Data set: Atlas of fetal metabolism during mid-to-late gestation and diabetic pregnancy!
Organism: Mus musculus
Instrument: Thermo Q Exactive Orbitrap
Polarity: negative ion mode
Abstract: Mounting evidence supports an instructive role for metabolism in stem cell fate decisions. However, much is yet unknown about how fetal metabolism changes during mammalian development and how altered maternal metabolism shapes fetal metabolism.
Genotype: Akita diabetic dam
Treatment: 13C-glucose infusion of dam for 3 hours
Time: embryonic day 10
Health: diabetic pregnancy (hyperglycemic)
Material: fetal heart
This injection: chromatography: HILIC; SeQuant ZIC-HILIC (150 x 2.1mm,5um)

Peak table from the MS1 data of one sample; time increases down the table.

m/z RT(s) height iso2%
209.0086 458 6.1e4 -
349.0659 458 5.9e4 -
167.0428 458 5.4e4 -
185.0446 458 4.9e4 -
202.0716 458 4.1e4 -
248.9800 458 3.9e4 -
125.9867 458 3.4e4 -
331.1451 458 3.2e4 -
522.0346 458 3.0e4 -
710.1391 458 3.0e4 -
125.0343 458 2.9e4 -
371.0828 458 2.7e4 -
351.0728 458 2.5e4 -
490.1500 458 2.4e4 -
787.1164 461 3.3e5 12
540.0533 461 3.2e5 -
912.1311 461 1.3e5 -
646.0483 461 1.1e5 -
596.0849 461 8.1e4 -
173.0348 461 7.9e4 -
145.0547 461 7.6e4 -
164.9951 461 6.6e4 -
121.0397 461 6.6e4 -
365.1351 461 6.5e4 -
145.1073 461 4.5e4 -
148.0038 461 4.4e4 -
270.0652 461 4.2e4 -
184.9517 461 4.1e4 -
164.9620 461 4.0e4 -
270.0288 461 3.6e4 -
241.0116 461 3.5e4 -
381.2030 461 2.3e4 -
311.1094 464 1.2e5 -
320.0654 464 6.6e4 -
256.0607 464 6.6e4 -
203.0554 464 5.9e4 -
145.0800 464 5.1e4 -
446.1445 464 4.4e4 -
214.0139 464 3.8e4 -
253.0569 464 3.1e4 -
648.0434 464 3.0e4 -
95.0238 464 2.8e4 -
279.0768 467 2.6e5 -
444.1719 467 2.1e5 -
521.0333 467 2.0e5 -
113.0344 467 2.0e5 -
569.1862 467 1.7e5 -
471.1044 467 1.4e5 -
321.1301 467 1.1e5 -
396.0183 467 1.0e5 -
191.0555 467 9.9e4 -
196.0280 467 7.9e4 -
591.1377 467 7.2e4 -
165.0113 467 7.2e4 -
111.0188 467 3.6e4 -
487.1779 467 3.4e4 -
233.0200 467 3.3e4 -
165.0471 467 3.1e4 -
182.9479 467 2.4e4 -
173.0446 470 1.6e5 -
264.1088 470 1.5e5 -
255.0089 470 1.4e5 -
182.9883 470 1.2e5 -
286.9778 470 1.1e5 -
292.0586 470 1.1e5 -
343.0815 470 1.1e5 -
418.0004 470 8.3e4 -
221.0765 470 8.1e4 -
450.1282 470 7.8e4 -
299.9689 470 7.6e4 -
298.9717 470 7.3e4 -
401.9459 470 7.1e4 -
396.0056 470 6.3e4 -
281.9777 470 6.3e4 -
543.0160 470 5.8e4 -
278.0426 470 5.6e4 -
585.1242 470 4.9e4 -
185.0270 470 3.9e4 -
449.1072 470 3.6e4 -
257.0778 470 2.9e4 -
171.0291 470 2.7e4 -
596.1199 470 2.4e4 -
175.0603 474 1.2e5 -
183.0287 474 1.2e5 -
375.9495 474 8.1e4 -
432.1289 474 7.7e4 -
339.0627 474 5.9e4 -
411.0747 474 5.6e4 -
152.5335 474 5.4e4 -
342.0972 474 3.7e4 -
433.0863 474 3.6e4 -
182.9809 474 2.6e4 -
99.0071 474 2.3e4 -
293.0425 477 3.0e5 -
271.0606 477 2.7e5 -
149.0545 477 2.4e5 -
173.0082 477 2.0e5 -
111.0076 477 1.9e5 -
130.9998 477 1.8e5 -
488.1618 477 1.6e5 -
